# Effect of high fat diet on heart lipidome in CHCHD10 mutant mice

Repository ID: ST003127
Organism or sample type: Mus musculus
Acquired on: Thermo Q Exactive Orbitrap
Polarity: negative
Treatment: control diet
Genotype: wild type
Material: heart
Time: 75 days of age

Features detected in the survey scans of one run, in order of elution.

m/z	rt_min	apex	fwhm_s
1595.8800	22.49	7.7e4	8
763.6040	22.49	7.3e4	7
729.6365	22.49	6.7e4	9
974.8210	22.49	4.9e4	6
634.6111	22.51	2.8e5	7
1369.9174	22.51	2.5e5	9
1011.7646	22.51	2.3e5	13
1433.9487	22.51	2.0e5	13
759.7592	22.51	1.7e5	9
748.6068	22.51	1.3e5	6
1056.8006	22.51	1.2e5	8
879.4589	22.51	8.2e4	8
1417.9161	22.53	8.0e4	5
407.2815	22.53	7.3e4	18
299.2589	22.53	5.9e4	10
451.2918	22.53	5.3e4	23
760.9888	22.53	4.5e4	6
1483.9616	22.55	2.1e5	10
1571.9903	22.55	1.6e5	10
461.2941	22.55	4.5e4	13
1548.9947	22.57	4.7e5	22
233.1546	22.57	1.0e5	286
735.4781	22.57	7.8e4	6
875.8441	22.57	6.7e4	9
664.6249	22.57	6.4e4	12
242.1762	22.57	5.8e4	52
549.5605	22.57	5.2e4	10
779.5982	22.59	3.9e5	8
710.4716	22.59	2.0e5	7
695.9951	22.59	1.9e5	152
1546.8802	22.59	8.5e4	8
760.4865	22.59	6.6e4	8
367.2636	22.59	6.3e4	7
361.9942	22.61	3.6e5	9
362.2449	22.61	3.5e5	10
1448.2062	22.61	3.4e5	10
1449.7263	22.61	1.2e5	7
1447.5582	22.61	1.1e5	10
362.1188	22.61	1.0e5	9
1418.9169	22.61	8.6e4	14
710.9723	22.61	8.4e4	6
361.8727	22.61	7.6e4	6
774.5439	22.61	7.4e4	9
1448.8185	22.63	4.9e5	9
1105.1901	22.63	3.2e5	7
1485.9110	22.63	1.5e5	7
1446.5108	22.63	1.4e5	10
1449.4205	22.65	1.4e5	10
1459.9607	22.65	8.7e4	16
849.4681	22.67	9.5e4	12
1390.8835	22.67	6.9e4	7
736.4869	22.69	3.1e5	8
748.4856	22.69	2.7e5	10
1497.7786	22.69	1.3e5	8
1498.1744	22.69	1.2e5	7
720.6522	22.69	1.2e5	9
1409.9538	22.69	1.1e5	12
761.4944	22.71	6.9e4	3
726.6608	22.71	5.9e4	5
682.6347	22.72	1.7e5	9
1026.7621	22.72	8.6e4	8
1025.7587	22.72	8.0e4	8
776.4332	22.72	7.4e4	5
832.8202	22.72	6.2e4	12
684.6066	22.74	3.5e5	7
648.6273	22.74	1.7e5	8
1498.1366	22.74	8.6e4	7
1065.9937	22.74	7.4e4	13
1518.9440	22.74	6.6e4	6
368.4980	22.74	5.8e4	9
859.6912	22.74	5.4e4	14
341.0031	22.74	4.9e4	7
368.7488	22.74	4.6e4	9
1550.0015	22.76	2.7e5	13
1461.9800	22.76	2.7e5	9
652.6248	22.76	1.8e5	7
649.6300	22.76	1.2e5	6
380.2718	22.76	1.1e5	122
1474.1313	22.76	9.0e4	7
762.6225	22.76	7.3e4	5
683.5945	22.76	5.0e4	12
690.0050	22.78	2.5e5	169
1013.7782	22.78	2.4e5	8
236.1054	22.78	1.5e5	156
453.2871	22.78	1.3e5	47
581.5261	22.78	1.2e5	41
678.6403	22.78	1.1e5	8
1371.9311	22.78	1.0e5	8
459.3270	22.78	9.6e4	68
1513.0006	22.78	9.1e4	8
309.1705	22.78	8.4e4	9
857.4735	22.78	7.9e4	5
1040.8015	22.78	7.4e4	7
632.9378	22.78	6.2e4	34
749.9940	22.78	5.8e4	13
694.9949	22.80	5.3e5	313
1450.1293	22.80	3.4e5	15
831.8173	22.80	1.0e5	9
473.2823	22.82	2.0e5	40
1450.2226	22.82	1.9e5	11
1487.9248	22.82	1.1e5	21
481.3319	22.82	1.0e5	39
1450.2744	22.82	9.6e4	9
1449.5717	22.82	8.4e4	11
711.4780	22.82	7.8e4	5
505.3326	22.82	5.3e4	68
822.5674	22.82	4.9e4	9
1455.9706	22.84	4.3e5	9
362.4979	22.84	2.3e5	10
362.7489	22.84	2.1e5	11
221.1545	22.84	1.2e5	91
1452.2289	22.84	8.3e4	11
1548.8958	22.84	6.6e4	11
362.6228	22.84	6.2e4	9
293.1760	22.86	5.1e5	149
1481.9793	22.86	2.4e5	12
1449.7361	22.86	2.3e5	8
1451.8341	22.86	2.3e5	8
1392.8981	22.86	5.0e4	7
737.4940	22.88	1.7e5	8
407.2815	22.88	9.4e4	38
821.5645	22.88	7.3e4	13
1535.9483	22.88	6.6e4	15
918.8943	22.88	5.4e4	7
766.6935	22.88	4.9e4	8
707.0498	22.88	4.7e4	20
801.8067	22.90	2.3e5	11
696.9916	22.90	1.0e5	52
474.2855	22.90	7.5e4	9
1549.9031	22.90	7.4e4	13
1039.7812	22.90	6.0e4	7
600.8964	22.90	5.2e4	18
738.6627	22.90	5.1e4	7
242.1763	22.90	4.9e4	76
775.5551	22.90	4.5e4	11
833.4731	22.92	2.2e5	21
697.6546	22.92	1.6e5	7
740.6766	22.92	9.3e4	8
917.8907	22.92	5.3e4	9
1437.9784	22.94	5.0e5	11
1411.9620	22.94	1.1e5	18
1539.9507	22.94	5.1e4	8
454.2896	22.94	4.6e4	8
689.0053	22.96	1.2e5	138
725.6425	22.96	8.7e4	6
1553.0258	22.96	7.3e4	16
666.6408	22.96	7.0e4	6
1433.9858	22.98	2.4e5	16
1431.9720	22.98	1.3e5	13
1489.9398	22.98	5.7e4	16
1491.0163	22.98	5.3e4	13
1447.7776	22.98	4.6e4	15
1407.9712	23.00	3.0e5	11
1374.9531	23.00	1.1e5	6
873.8640	23.00	7.1e4	8
363.0020	23.02	8.9e4	13
1053.7888	23.02	6.2e4	7
1551.9136	23.02	4.8e4	14
1198.8776	23.04	3.5e5	9
1224.8933	23.04	1.7e5	11
1086.8098	23.04	6.7e4	8
1121.2167	23.04	5.5e4	6
1490.9476	23.04	5.0e4	13
693.6517	23.04	4.8e4	8
299.2593	23.04	4.4e4	127
1457.9838	23.06	5.0e5	13
1373.9496	23.06	9.0e4	11
1454.1933	23.06	7.6e4	14
726.4984	23.06	7.5e4	9
363.2532	23.06	7.4e4	12
1453.2416	23.06	6.7e4	12
1490.0133	23.06	5.5e4	11
297.2436	23.06	5.0e4	60
451.2925	23.06	4.8e4	278
379.2689	23.08	5.0e5	310
1529.0241	23.08	3.3e5	20
794.6219	23.08	2.4e5	15
1452.1402	23.08	2.0e5	15
725.9958	23.08	1.9e5	9
738.5018	23.08	8.3e4	9
591.6083	23.08	7.3e4	16
1479.2056	23.08	6.3e4	6
1478.8174	23.08	4.8e4	8
1479.1684	23.08	4.8e4	6
309.1710	23.10	7.1e4	142
793.6145	23.10	6.3e4	5
1439.9922	23.11	2.1e5	22
722.6668	23.11	1.4e5	8
1242.9049	23.11	1.3e5	9
710.6662	23.11	5.4e4	9
1467.0188	23.13	3.3e5	8
1536.9679	23.13	7.8e4	43
1413.9827	23.13	6.6e4	14
680.6553	23.13	6.3e4	7
1100.8267	23.15	2.4e5	11
847.6616	23.15	6.1e4	7
1409.9864	23.17	2.4e5	12
1461.0033	23.17	2.2e5	15
843.8540	23.17	1.4e5	12
1375.9629	23.17	9.0e4	14
1492.0306	23.17	7.9e4	8
1436.0032	23.21	2.7e5	13
1486.0120	23.25	4.0e5	20
1507.0449	23.25	2.4e5	13
1076.8269	23.25	7.8e4	12
724.6831	23.25	6.5e4	11
1037.7956	23.25	5.7e4	7
1226.9102	23.27	2.8e5	10
768.7092	23.27	9.8e4	10
1442.0120	23.27	8.6e4	13
1538.9858	23.27	5.4e4	23
711.6265	23.27	4.7e4	18
1512.0324	23.29	6.6e4	11
1166.9932	23.29	5.1e4	237
1462.0129	23.31	1.4e5	24
1114.8424	23.31	8.7e4	10
1081.8212	23.31	7.9e4	10
1489.0346	23.31	7.6e4	17
636.8795	23.31	7.1e4	56
377.2733	23.31	7.0e4	196
1534.9547	23.31	6.7e4	54
1415.9962	23.31	5.2e4	12
603.8929	23.31	5.1e4	63
297.1532	23.33	2.8e5	374
600.8971	23.33	5.4e4	55
634.8821	23.35	2.0e5	63
633.8861	23.35	9.9e4	65
881.4775	23.35	8.6e4	7
601.8962	23.35	5.6e4	67
312.1725	23.37	1.5e5	283
1438.0163	23.37	1.4e5	18
790.5405	23.39	2.8e5	37
265.1482	23.39	1.3e5	93
885.5509	23.39	1.3e5	5
762.5087	23.39	1.2e5	5
766.5404	23.39	1.1e5	57
602.8922	23.39	1.1e5	67
850.5607	23.39	1.0e5	5
854.5927	23.39	9.6e4	17
788.5228	23.39	8.0e4	5
804.5770	23.39	7.8e4	11
746.5147	23.39	7.5e4	28
774.5454	23.39	6.5e4	96
826.5617	23.39	6.2e4	6
830.5929	23.39	4.7e4	21
1057.8216	23.39	4.7e4	7
782.7250	23.39	4.6e4	10
632.8869	23.41	9.5e4	56
885.9021	23.41	8.0e4	12
497.1680	23.41	4.5e4	279
1458.0408	23.43	2.0e5	20
298.1568	23.43	5.5e4	262
1465.0376	23.43	5.1e4	10
313.1651	23.43	4.5e4	265
326.1881	23.45	1.7e5	267
1128.8592	23.45	7.6e4	10
1484.0458	23.45	7.4e4	11
633.6563	23.45	6.2e4	16
1508.0571	23.47	1.3e5	24
752.7146	23.57	6.1e4	8
796.7417	23.57	5.7e4	10
862.6860	23.59	1.5e5	11
1484.0658	23.59	5.5e4	12
848.7731	23.61	7.9e4	13
1459.0491	23.61	7.6e4	24
874.7890	23.61	5.3e4	11
927.9499	23.63	7.1e4	12
1510.0747	23.63	4.6e4	21
909.5102	23.65	5.5e4	7
675.7037	23.79	5.2e4	13
876.8047	23.90	5.3e4	11
1418.1047	23.90	5.1e4	12
717.7505	24.10	4.7e4	16
1486.1673	24.14	1.0e5	12
904.8360	24.18	5.3e4	12
735.0450	24.22	1.1e5	39
734.0486	24.24	5.1e4	18
932.8676	24.46	4.7e4	12
733.0504	24.54	4.7e4	182
878.5936	24.62	9.2e4	8
1466.9740	24.70	1.0e5	276
791.5445	25.12	1.5e5	9
850.5621	25.12	1.3e5	5
854.5935	25.12	1.1e5	5
885.5522	25.12	8.2e4	5
762.5098	25.12	5.6e4	6
826.5627	25.12	5.3e4	6
396.1467	25.26	1.4e5	216
382.1312	25.26	4.7e4	221
850.5622	25.34	8.0e4	5
885.5531	25.34	5.3e4	5
299.8666	25.34	4.7e4	151
492.1100	25.36	2.0e5	139
496.1031	25.36	1.1e5	146
736.0459	25.36	5.0e4	236
410.1626	25.39	1.4e5	216
271.0552	25.39	1.2e5	219
257.8196	25.39	6.7e4	120
255.8226	25.41	6.4e4	123
424.1784	25.43	1.0e5	217
494.1066	25.45	2.3e5	147
495.1096	25.53	6.2e4	129
1190.0646	25.53	5.3e4	9
1258.1277	25.90	1.2e5	9
878.5939	26.07	7.1e4	5
850.5629	26.07	6.5e4	5
854.5936	26.07	5.2e4	11
762.5091	26.07	4.6e4	5
361.1640	26.11	4.5e4	213
393.1726	26.85	8.4e4	186
407.1880	26.93	6.4e4	151
379.1568	26.95	8.8e4	186
316.9099	27.29	4.8e4	14
231.9321	27.31	2.0e5	13
269.0439	27.33	5.7e4	153
254.0651	27.35	1.1e5	186
299.9197	27.35	5.8e4	15
595.8606	27.37	7.2e4	6
622.8795	27.37	6.8e4	7
458.0281	27.37	6.8e4	10
554.8916	27.37	6.7e4	5
526.0152	27.37	6.6e4	9
527.8725	27.37	6.0e4	6
322.0526	27.37	5.3e4	89
486.9046	27.37	5.0e4	5
537.9021	27.39	2.9e5	9
673.8778	27.39	2.4e5	7
469.9138	27.39	2.2e5	9
333.9387	27.39	1.6e5	12
401.9260	27.39	1.5e5	10
646.8583	27.39	1.5e5	9
510.8822	27.39	1.3e5	9
442.8948	27.39	8.2e4	10
367.9071	27.39	7.9e4	16
594.0029	27.39	7.2e4	7
265.9511	27.39	7.1e4	14
435.8946	27.39	6.8e4	12
661.9906	27.39	6.8e4	7
387.1153	27.39	5.8e4	16
580.8673	27.39	5.7e4	7
663.8485	27.39	5.4e4	9
731.8364	27.39	5.4e4	6
390.0403	27.39	5.1e4	9
374.9071	27.39	5.1e4	14
512.8790	27.39	4.7e4	10
729.9784	27.39	4.7e4	9
238.9323	27.39	4.5e4	12
860.8494	27.41	3.0e5	6
605.8903	27.41	3.0e5	7
249.9785	27.41	2.3e5	7
741.8650	27.41	1.9e5	9
928.8377	27.41	1.8e5	6
578.8701	27.41	1.5e5	9
809.8521	27.41	1.4e5	7
996.8253	27.41	1.3e5	6
714.8451	27.41	1.2e5	9
877.8386	27.41	1.1e5	6
507.8767	27.41	1.1e5	6
575.8643	27.41	9.5e4	6
643.8519	27.41	8.8e4	6
782.8339	27.41	8.7e4	10
503.8824	27.41	8.2e4	9
371.9014	27.41	7.8e4	6
706.9407	27.41	7.1e4	41
1064.8132	27.41	7.0e4	5
711.8396	27.41	6.6e4	6
306.9196	27.41	6.4e4	12
571.8695	27.41	6.2e4	9
698.8742	27.41	5.4e4	11
233.9310	27.41	5.2e4	7
779.8276	27.41	5.0e4	5
1132.8011	27.41	5.0e4	4
639.8571	27.41	4.7e4	7
792.8618	27.43	4.1e5	7
808.8357	27.43	2.9e5	6
876.8237	27.43	2.2e5	6
235.9264	27.43	2.2e5	7
944.8118	27.43	1.4e5	6
1012.8001	27.43	1.1e5	6
439.8890	27.43	1.0e5	6
621.8635	27.43	1.0e5	10
582.8816	27.43	9.3e4	6
689.8514	27.43	9.1e4	9
553.8757	27.43	8.6e4	11
825.8257	27.43	8.5e4	7
757.8390	27.43	8.3e4	9
850.8216	27.43	7.3e4	9
650.8689	27.43	7.1e4	6
918.8092	27.43	6.7e4	7
718.8563	27.43	5.6e4	5
485.8880	27.43	5.4e4	14
685.8404	27.43	5.1e4	7
1080.7868	27.43	5.0e4	6
594.8427	27.43	5.0e4	6
549.8652	27.43	4.9e4	7
606.8712	27.43	4.5e4	7
604.8728	27.45	5.4e5	7
672.8607	27.45	4.4e5	7
536.8851	27.45	4.2e5	9
740.8482	27.45	3.6e5	7
